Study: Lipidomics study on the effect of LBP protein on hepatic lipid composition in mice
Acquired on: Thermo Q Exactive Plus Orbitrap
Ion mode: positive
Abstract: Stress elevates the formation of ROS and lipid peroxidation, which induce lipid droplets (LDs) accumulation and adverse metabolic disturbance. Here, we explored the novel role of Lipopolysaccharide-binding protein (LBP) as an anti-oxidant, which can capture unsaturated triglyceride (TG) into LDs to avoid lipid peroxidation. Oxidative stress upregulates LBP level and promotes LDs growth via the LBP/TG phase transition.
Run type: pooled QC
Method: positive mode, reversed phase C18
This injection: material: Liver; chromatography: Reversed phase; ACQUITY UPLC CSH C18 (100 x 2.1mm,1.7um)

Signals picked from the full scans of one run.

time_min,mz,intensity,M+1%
14.28,784.6494,2.0e6,54
14.28,789.6047,1.3e6,54
14.28,763.5894,7.8e5,-
14.30,684.6311,1.8e6,52
14.30,662.6487,1.6e6,48
14.30,758.6338,9.8e5,49
14.30,644.6381,5.4e5,45
14.30,868.7133,4.6e5,-
14.30,764.5806,3.7e5,-
14.33,690.6414,2.3e6,47
14.33,944.7448,1.3e6,60
14.33,949.7002,9.7e5,55
14.33,1442.4092,8.3e5,134
14.33,876.8064,7.7e5,-
14.33,806.5760,5.3e5,46
14.33,874.7911,5.2e5,-
14.35,668.6591,3.8e6,46
14.37,904.7640,9.4e5,-
14.37,810.6662,4.4e5,54
14.39,536.5795,9.5e6,39
14.39,723.7381,4.1e6,50
14.39,737.7536,4.0e6,48
14.39,1294.2396,3.2e6,98
14.39,674.5887,2.4e6,51
14.39,680.6707,1.9e6,31
14.39,637.6993,1.3e6,42
14.39,623.6852,1.1e6,43
14.39,694.6868,9.8e5,57
14.39,650.6489,8.7e5,-
14.39,726.6030,8.5e5,-
14.39,681.6919,6.5e5,65
14.39,709.7231,6.3e5,57
14.39,1272.2576,5.0e5,-
14.39,494.5327,4.6e5,-
14.39,930.7792,3.7e5,88
14.39,600.6120,3.6e5,-
14.42,846.6988,1.4e6,57
14.42,826.7179,7.1e5,44
14.42,984.7716,3.4e5,76
14.44,576.5745,2.1e6,46
